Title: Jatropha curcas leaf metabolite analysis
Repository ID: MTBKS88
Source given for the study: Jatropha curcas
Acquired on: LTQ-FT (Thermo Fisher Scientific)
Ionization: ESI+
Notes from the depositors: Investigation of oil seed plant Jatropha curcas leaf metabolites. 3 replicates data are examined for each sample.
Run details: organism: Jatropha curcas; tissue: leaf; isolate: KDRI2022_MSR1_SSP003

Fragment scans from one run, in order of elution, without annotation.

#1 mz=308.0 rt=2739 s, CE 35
175.0 90
180.1 35
202.0 285
208.1 73
209.2 84
238.1 31
244.0 887
245.1 129
266.0 511
280.0 999

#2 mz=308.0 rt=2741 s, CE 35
175.1 82
180.1 37
202.1 290
208.1 77
209.1 83
238.0 28
244.1 878
245.1 128
266.0 539
280.0 999

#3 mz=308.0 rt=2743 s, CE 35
175.1 74
180.1 36
202.0 278
208.1 84
209.2 85
238.0 29
244.0 825
245.1 118
266.0 546
280.0 999

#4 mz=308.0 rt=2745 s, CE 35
175.0 90
180.1 34
202.0 295
208.1 72
209.2 91
238.1 36
244.1 858
245.1 120
265.9 536
280.0 999

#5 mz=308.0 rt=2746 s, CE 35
175.0 88
180.2 30
202.0 297
208.1 78
209.1 96
238.1 32
244.0 936
245.0 125
266.0 562
280.0 999

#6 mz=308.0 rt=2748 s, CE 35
175.1 78
180.1 30
202.0 297
208.1 64
209.1 87
238.0 32
244.0 868
245.1 114
266.0 546
280.0 999

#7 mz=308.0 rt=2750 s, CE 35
175.0 84
180.1 29
202.1 271
208.1 74
209.2 85
238.1 29
244.0 901
245.1 121
266.0 541
280.0 999

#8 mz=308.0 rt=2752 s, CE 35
175.1 89
180.1 28
202.0 290
208.1 73
209.2 91
238.1 33
244.1 871
245.1 128
265.9 546
280.0 999

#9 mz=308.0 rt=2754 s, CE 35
175.0 97
180.0 37
202.1 289
208.1 78
209.1 107
238.0 31
244.1 875
245.1 129
265.9 548
280.0 999

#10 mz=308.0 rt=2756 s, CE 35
175.0 85
180.2 30
202.0 299
208.1 81
209.1 97
238.1 43
244.1 900
245.1 123
265.9 556
280.0 999

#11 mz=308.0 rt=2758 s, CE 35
175.1 82
180.1 33
202.0 275
208.1 78
209.2 86
238.1 24
244.1 872
245.1 113
266.0 519
280.0 999

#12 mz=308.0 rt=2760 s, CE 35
175.1 97
180.1 41
202.0 292
208.1 67
209.2 90
238.1 37
244.1 919
245.1 139
265.9 540
280.0 999

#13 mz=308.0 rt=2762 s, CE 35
175.0 70
180.1 38
202.0 281
208.1 78
209.1 82
237.9 32
244.1 850
245.2 125
266.0 546
280.0 999

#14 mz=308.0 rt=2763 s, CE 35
175.1 73
180.1 37
202.1 281
208.1 81
209.2 99
238.0 26
244.1 915
245.1 128
266.0 554
280.0 999

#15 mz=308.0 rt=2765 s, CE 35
175.0 79
180.1 30
202.0 277
208.1 67
209.1 101
237.9 40
244.1 857
245.1 136
265.9 565
280.0 999

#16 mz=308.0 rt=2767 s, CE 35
175.1 85
180.2 31
202.0 299
208.1 85
209.1 96
238.1 29
244.1 920
245.1 132
265.9 570
280.0 999

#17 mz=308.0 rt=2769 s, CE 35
175.1 87
180.1 36
202.1 288
208.1 71
209.1 87
238.1 27
244.0 897
245.1 127
265.9 542
280.0 999

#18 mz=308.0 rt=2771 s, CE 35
175.0 88
180.1 36
202.0 307
208.1 77
209.1 95
238.0 32
244.1 860
245.1 119
265.9 569
280.1 999

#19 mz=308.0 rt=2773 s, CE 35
175.0 89
180.1 31
202.0 287
208.1 68
209.2 86
238.0 35
244.0 830
245.1 128
266.0 499
280.0 999

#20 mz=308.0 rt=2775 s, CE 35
175.0 83
180.1 33
202.0 293
208.1 72
209.1 91
238.0 28
244.0 905
245.1 125
266.0 550
280.0 999

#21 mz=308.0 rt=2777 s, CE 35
174.9 83
180.2 40
202.0 267
208.1 81
209.2 105
238.0 30
244.1 941
245.2 117
265.9 556
280.0 999

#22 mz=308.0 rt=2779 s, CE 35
175.0 95
180.1 35
202.0 285
208.1 71
209.1 102
238.0 28
244.0 882
245.1 122
265.9 543
280.0 999

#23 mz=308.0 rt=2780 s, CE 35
175.0 85
180.0 41
202.1 272
208.1 69
209.1 101
238.1 34
244.1 911
245.1 125
266.0 553
280.0 999

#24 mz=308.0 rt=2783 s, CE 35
175.1 84
180.1 35
202.1 288
208.1 69
209.2 99
223.0 23
244.1 892
245.1 129
266.0 542
280.1 999

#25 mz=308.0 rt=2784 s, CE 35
175.1 100
180.0 33
202.0 280
208.1 74
209.1 94
244.1 847
245.1 124
265.9 536
275.2 32
280.0 999

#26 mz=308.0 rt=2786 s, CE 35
175.0 88
202.0 286
208.1 76
209.1 77
237.9 32
244.1 864
245.1 124
266.0 554
275.2 61
280.0 999

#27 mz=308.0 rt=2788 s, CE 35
175.0 88
202.0 293
208.1 76
209.1 89
237.9 32
244.0 891
245.0 120
266.0 580
275.2 113
280.0 999

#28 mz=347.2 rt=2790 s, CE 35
110.1 56
149.1 27
233.2 64
247.2 98
261.2 274
263.1 206
278.2 999
315.2 114
329.2 50

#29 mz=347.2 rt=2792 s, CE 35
135.3 37
149.1 36
205.2 33
219.0 56
233.2 73
247.3 42
261.3 197
263.2 217
278.2 999
315.2 123

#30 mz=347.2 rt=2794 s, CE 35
135.2 53
219.2 104
233.1 165
235.2 56
247.1 81
261.2 639
263.2 294
278.1 999
315.3 103
329.3 55

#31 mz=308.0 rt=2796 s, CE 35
175.1 81
180.0 32
202.0 268
208.1 78
209.1 83
244.1 873
245.1 130
266.0 539
275.2 50
280.0 999

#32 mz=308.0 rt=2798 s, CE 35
175.1 82
180.1 38
202.1 295
208.0 69
209.2 97
244.0 946
245.1 139
266.0 559
275.2 44
280.0 999

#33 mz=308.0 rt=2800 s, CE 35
175.0 96
180.2 40
202.0 307
208.1 76
209.2 93
238.0 27
244.0 908
245.1 134
265.9 620
280.0 999

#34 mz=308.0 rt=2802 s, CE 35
175.1 95
180.2 33
202.0 291
208.1 86
209.1 104
238.0 29
244.1 885
245.1 123
265.9 559
280.0 999

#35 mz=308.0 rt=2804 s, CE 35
175.0 86
180.1 28
202.0 293
208.1 73
209.2 97
238.0 33
244.1 885
245.1 109
265.9 519
280.1 999

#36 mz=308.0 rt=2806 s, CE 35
175.0 91
180.1 41
202.0 307
208.1 78
209.2 97
238.0 30
244.0 930
245.0 127
265.9 534
280.0 999

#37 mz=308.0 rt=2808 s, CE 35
175.1 76
180.2 34
202.0 283
208.1 83
209.0 105
238.0 31
244.1 873
245.1 142
266.0 529
280.0 999

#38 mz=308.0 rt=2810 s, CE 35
175.0 91
180.0 35
202.0 262
208.1 67
209.1 99
238.1 28
244.0 869
245.1 122
266.0 551
280.0 999

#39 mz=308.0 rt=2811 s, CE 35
175.0 93
180.2 36
202.0 280
208.1 72
209.2 82
216.1 28
244.0 868
245.0 139
266.0 522
280.0 999

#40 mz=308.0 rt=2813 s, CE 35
175.0 89
180.1 38
202.1 274
208.1 76
209.1 93
244.0 890
245.0 123
265.9 564
275.2 29
280.0 999

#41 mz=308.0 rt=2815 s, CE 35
175.0 100
180.1 35
202.0 292
208.1 75
209.1 87
244.1 948
245.1 119
265.9 569
275.2 41
280.0 999

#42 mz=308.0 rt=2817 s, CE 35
175.0 95
202.0 298
208.1 78
209.1 91
238.1 30
244.1 905
245.0 125
266.0 546
275.2 35
280.0 999

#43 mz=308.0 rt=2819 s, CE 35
175.1 88
180.2 31
202.0 296
208.0 74
209.2 96
223.0 24
244.0 885
245.0 120
266.0 566
280.0 999

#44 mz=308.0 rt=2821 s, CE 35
174.9 99
180.1 36
202.0 278
208.1 78
209.2 89
238.0 33
244.0 865
245.1 138
265.9 540
280.0 999

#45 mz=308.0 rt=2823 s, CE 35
175.0 98
180.1 30
202.0 290
208.1 70
209.1 88
237.9 26
244.0 881
245.1 119
265.9 525
280.0 999

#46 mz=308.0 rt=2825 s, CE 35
175.0 91
180.0 36
202.0 299
208.1 86
209.1 100
238.0 28
244.1 892
245.1 136
265.9 576
280.0 999

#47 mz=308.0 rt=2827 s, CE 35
175.0 93
180.2 28
202.0 270
208.1 75
209.2 93
238.0 33
244.0 855
245.0 120
265.9 539
280.0 999

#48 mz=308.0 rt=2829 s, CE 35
175.1 75
180.1 37
202.1 270
208.1 76
209.2 87
238.0 26
244.0 855
245.1 114
266.0 545
280.1 999

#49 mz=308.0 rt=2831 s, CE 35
175.1 87
180.2 33
202.0 304
208.1 72
209.2 88
238.1 27
244.0 862
245.1 130
265.9 566
280.1 999

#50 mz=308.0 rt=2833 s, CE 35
175.1 74
180.1 32
202.0 279
208.1 75
209.1 76
238.1 28
244.1 879
245.1 121
266.0 536
280.0 999

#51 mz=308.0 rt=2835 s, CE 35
175.0 69
180.0 33
202.0 283
208.1 72
209.1 85
238.1 30
244.0 891
245.0 117
266.0 534
280.0 999

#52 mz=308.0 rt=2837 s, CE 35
175.1 80
180.1 32
202.0 283
208.1 87
209.1 90
238.0 35
244.1 888
245.1 126
265.9 539
280.0 999

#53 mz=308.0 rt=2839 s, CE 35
175.1 98
180.0 37
202.1 290
208.1 78
209.1 93
238.0 24
244.1 902
245.1 117
265.9 553
280.0 999

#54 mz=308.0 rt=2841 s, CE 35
175.0 80
180.2 34
202.0 279
208.1 79
209.2 92
216.0 29
244.0 838
245.1 120
266.0 535
280.0 999

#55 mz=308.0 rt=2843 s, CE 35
175.0 91
180.1 37
202.0 280
208.1 75
209.1 87
238.0 28
244.1 895
245.1 123
266.0 525
280.0 999

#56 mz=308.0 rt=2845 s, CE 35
175.0 103
180.1 34
202.0 281
208.1 71
209.1 82
238.0 32
244.1 908
245.1 120
265.9 565
280.0 999

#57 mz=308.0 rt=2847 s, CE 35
175.1 92
180.1 40
202.0 274
208.1 72
209.2 80
238.1 32
244.1 853
245.1 124
265.9 546
280.0 999

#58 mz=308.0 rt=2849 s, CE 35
175.1 92
180.2 31
202.1 268
208.1 83
209.2 88
238.1 32
244.0 849
245.1 122
266.1 510
280.0 999

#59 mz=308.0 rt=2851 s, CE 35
175.1 81
180.1 40
202.0 262
208.1 70
209.2 94
238.1 24
244.1 857
245.1 129
266.0 542
280.0 999

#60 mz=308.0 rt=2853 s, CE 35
175.0 89
180.0 36
202.1 293
208.1 74
209.1 92
238.0 26
244.1 865
245.1 113
265.9 531
280.0 999

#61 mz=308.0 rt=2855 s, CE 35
175.1 86
180.2 33
202.1 297
208.1 73
209.1 87
238.1 30
244.1 916
245.1 126
266.0 533
280.0 999

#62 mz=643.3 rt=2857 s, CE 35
507.0 176
551.4 85
557.5 178
567.3 86
574.9 65
583.4 67
596.9 54
611.3 999
615.2 119
625.4 539

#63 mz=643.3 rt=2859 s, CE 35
506.8 56
556.1 85
557.2 171
574.8 85
583.3 69
611.3 999
612.4 98
615.3 85
624.3 106
625.4 222

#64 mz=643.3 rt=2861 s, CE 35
334.3 69
506.9 90
557.2 180
574.6 75
583.3 229
611.2 999
612.2 75
615.4 152
624.4 95
625.4 216

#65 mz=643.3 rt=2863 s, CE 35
506.7 138
551.2 94
553.1 107
557.3 186
583.1 110
611.3 999
612.2 92
615.5 116
624.3 75
625.3 116

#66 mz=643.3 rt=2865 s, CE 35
544.6 70
551.2 115
552.6 71
557.2 402
583.4 83
611.2 999
612.1 71
615.4 146
624.6 90
625.3 115

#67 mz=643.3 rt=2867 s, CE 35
377.3 77
524.3 101
557.3 368
583.3 207
596.3 55
611.2 999
612.2 106
615.3 270
624.8 248
625.5 256

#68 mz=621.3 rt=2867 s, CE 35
529.2 26
533.3 48
561.3 999
562.3 82
589.3 104
593.3 287
594.3 24

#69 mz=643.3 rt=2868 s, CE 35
331.6 66
478.4 74
530.5 89
556.1 80
557.3 134
611.2 999
612.1 94
615.4 246
616.5 77
625.2 134

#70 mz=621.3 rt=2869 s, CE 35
487.3 22
533.3 51
561.3 999
562.3 79
589.3 102
593.3 274
594.3 23

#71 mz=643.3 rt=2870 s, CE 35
556.5 71
557.2 166
567.3 43
583.2 169
596.6 51
611.3 999
612.3 57
615.4 174
624.4 51
625.4 116

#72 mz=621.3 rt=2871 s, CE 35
487.2 22
529.2 22
533.3 52
561.3 999
562.3 98
589.3 97
593.3 291
594.4 27

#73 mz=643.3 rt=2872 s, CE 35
529.2 60
544.5 115
551.1 64
552.2 78
557.3 178
582.4 70
583.4 143
611.3 999
615.3 113
625.4 354

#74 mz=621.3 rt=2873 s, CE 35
529.2 22
533.3 49
561.3 999
562.3 92
589.3 98
593.3 280
594.3 23

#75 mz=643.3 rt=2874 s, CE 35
552.2 132
555.9 84
557.4 300
583.0 92
597.2 161
611.3 999
612.4 141
615.5 242
624.7 134
625.4 92

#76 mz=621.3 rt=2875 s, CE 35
529.2 24
533.3 41
561.3 999
562.2 105
589.3 105
593.3 287
594.3 33

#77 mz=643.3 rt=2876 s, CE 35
439.0 67
551.1 101
552.2 65
557.3 129
583.4 150
599.3 71
611.3 999
612.3 74
615.4 127
625.4 140

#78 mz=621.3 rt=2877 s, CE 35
487.3 21
529.2 21
533.3 49
561.3 999
562.3 83
589.3 98
593.3 291
594.4 24

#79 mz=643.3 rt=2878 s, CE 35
552.3 74
557.3 223
567.2 86
582.1 152
583.1 102
611.2 999
612.2 152
615.2 270
624.5 99
625.4 215

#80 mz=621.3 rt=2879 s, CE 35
487.3 20
529.2 23
533.3 51
561.3 999
562.2 84
589.3 101
593.3 280
594.4 23

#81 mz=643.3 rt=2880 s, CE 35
556.8 69
557.5 75
582.4 132
583.4 110
611.2 999
612.2 62
614.6 65
615.3 97
624.5 63
625.4 150

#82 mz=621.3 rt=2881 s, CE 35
487.3 20
529.3 21
533.3 51
561.3 999
562.3 86
589.2 95
593.4 294
594.4 26

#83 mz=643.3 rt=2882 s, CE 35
469.7 93
506.9 118
552.4 93
557.4 167
582.6 143
583.4 203
611.2 999
612.3 95
614.9 137
625.4 170

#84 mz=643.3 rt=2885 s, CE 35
478.3 87
506.7 97
556.3 66
557.3 185
558.5 69
574.9 79
583.2 203
611.2 999
615.5 188
625.5 168

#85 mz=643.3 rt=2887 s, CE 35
551.3 157
554.7 112
555.5 115
557.3 494
574.8 128
583.4 557
597.1 109
611.2 999
615.2 204
625.4 321

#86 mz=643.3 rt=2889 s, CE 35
496.4 50
555.3 227
557.0 94
557.6 54
575.1 80
583.3 999
611.3 638
615.3 329
624.2 150
625.3 126

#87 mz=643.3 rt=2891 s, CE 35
506.6 25
551.4 22
555.4 169
557.2 66
574.6 23
583.2 999
611.2 270
615.3 250
624.3 54
625.4 60

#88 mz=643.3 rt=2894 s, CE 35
332.3 26
555.3 149
583.2 999
584.0 29
611.4 147
615.4 193
625.4 58

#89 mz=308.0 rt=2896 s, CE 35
175.0 82
180.1 36
202.0 288
208.1 75
209.1 90
238.0 37
244.1 939
245.1 129
265.9 584
280.0 999

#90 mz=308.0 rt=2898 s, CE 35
175.1 83
180.2 30
202.1 279
208.1 71
209.2 85
238.1 27
244.0 886
245.1 126
266.1 531
280.0 999

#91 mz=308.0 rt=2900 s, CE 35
175.0 70
180.1 30
202.0 278
208.1 71
209.1 95
238.0 27
244.0 885
245.0 124
266.0 561
280.0 999

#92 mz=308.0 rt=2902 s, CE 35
175.0 83
180.2 38
202.0 264
208.1 80
209.1 81
238.0 31
244.1 880
245.2 120
265.9 552
280.0 999

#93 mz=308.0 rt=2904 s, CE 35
175.0 84
180.1 40
202.1 279
208.1 74
209.2 92
238.0 32
244.1 893
245.1 126
266.0 545
280.0 999

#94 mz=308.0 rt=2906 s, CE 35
175.1 84
180.1 33
202.0 291
208.1 78
209.1 94
238.1 30
244.1 899
245.1 126
265.9 561
280.0 999

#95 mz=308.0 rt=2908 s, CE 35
175.0 96
180.1 36
202.0 298
208.1 79
209.2 92
216.0 32
244.1 897
245.1 134
266.0 592
280.0 999

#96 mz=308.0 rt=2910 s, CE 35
175.1 86
180.1 31
202.1 267
208.1 82
209.1 84
238.1 34
244.0 873
245.1 120
265.9 513
280.0 999

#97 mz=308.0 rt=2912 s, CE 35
175.0 80
180.1 26
202.1 294
208.1 72
209.2 92
238.0 29
244.1 854
245.1 125
266.0 499
280.0 999

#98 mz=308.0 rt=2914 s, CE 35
175.0 82
180.1 34
202.1 273
208.1 76
209.1 92
238.0 29
244.1 908
245.0 124
266.0 525
280.0 999

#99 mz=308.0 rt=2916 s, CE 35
175.0 77
180.1 36
202.1 301
208.1 77
209.1 100
237.9 36
244.1 895
245.1 138
266.0 572
280.0 999

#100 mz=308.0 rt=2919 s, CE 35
175.0 88
180.1 32
202.0 285
208.1 76
209.1 80
238.0 29
244.0 881
245.1 120
265.9 514
280.0 999

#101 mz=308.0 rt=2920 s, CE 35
175.0 99
180.1 28
202.0 269
208.1 82
209.2 86
238.0 35
244.1 856
245.1 114
265.9 566
280.0 999

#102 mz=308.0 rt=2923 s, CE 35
175.1 75
180.1 38
202.0 268
208.1 64
209.1 85
244.0 847
245.0 108
266.0 531
280.1 999

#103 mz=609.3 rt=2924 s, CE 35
195.1 128
236.2 74
365.2 129
368.2 97
395.3 43
396.5 119
397.3 887
436.1 127
448.2 999
577.3 260

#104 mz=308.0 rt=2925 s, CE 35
175.1 92
180.1 35
202.0 286
208.1 80
209.2 90
238.0 35
244.1 899
245.0 131
266.0 572
280.0 999

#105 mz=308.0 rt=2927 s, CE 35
175.0 83
180.1 34
202.1 283
208.1 79
209.1 90
238.0 31
244.1 871
245.1 131
266.0 529
280.0 999

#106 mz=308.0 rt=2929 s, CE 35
175.0 84
180.1 34
202.1 301
208.1 84
209.1 86
244.1 870
245.1 130
266.0 531
275.3 40
280.0 999

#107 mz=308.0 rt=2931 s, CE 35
175.1 90
180.1 32
202.1 275
208.1 75
209.1 98
244.1 845
245.1 119
266.0 526
275.3 45
280.0 999

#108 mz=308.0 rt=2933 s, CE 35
175.0 86
180.2 31
202.1 274
208.1 72
209.2 84
244.0 899
245.1 115
265.9 573
275.2 62
280.0 999

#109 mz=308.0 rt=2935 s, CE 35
175.0 99
180.0 33
202.1 282
208.1 74
209.2 87
244.0 906
245.1 118
266.0 546
275.2 44
280.1 999

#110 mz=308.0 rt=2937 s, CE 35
175.0 80
180.2 41
202.0 283
208.1 73
209.2 97
244.1 880
245.1 121
266.0 533
275.2 30
280.0 999

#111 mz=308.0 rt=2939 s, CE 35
175.0 98
180.2 34
202.0 286
208.1 76
209.1 90
238.1 32
244.1 885
245.1 123
266.0 515
280.0 999

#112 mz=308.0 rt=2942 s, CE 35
175.0 84
180.0 36
202.0 298
208.1 74
209.2 94
238.0 33
244.1 889
245.1 131
266.0 551
280.0 999

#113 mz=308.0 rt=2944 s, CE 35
175.0 98
180.1 31
202.0 290
208.1 75
209.1 93
238.1 30
244.0 885
245.0 123
266.0 567
280.0 999

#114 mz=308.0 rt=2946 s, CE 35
175.0 89
180.1 32
202.0 280
208.1 79
209.1 103
223.1 27
244.0 919
245.1 124
266.0 574
280.0 999

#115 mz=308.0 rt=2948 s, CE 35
175.0 78
180.1 29
202.0 276
208.1 77
209.1 96
238.1 28
244.1 831
245.1 116
266.0 482
280.0 999

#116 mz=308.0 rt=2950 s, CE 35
175.0 79
180.0 39
202.1 299
208.1 80
209.1 99
238.0 32
244.1 917
245.1 122
265.9 546
280.0 999

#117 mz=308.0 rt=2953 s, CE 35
175.1 86
180.0 41
202.0 275
208.1 69
209.1 93
238.0 27
244.1 893
245.1 127
265.9 557
280.0 999

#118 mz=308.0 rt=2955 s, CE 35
175.0 83
180.1 33
202.0 288
208.1 74
209.1 87
238.0 33
244.1 882
245.1 123
266.0 548
280.0 999
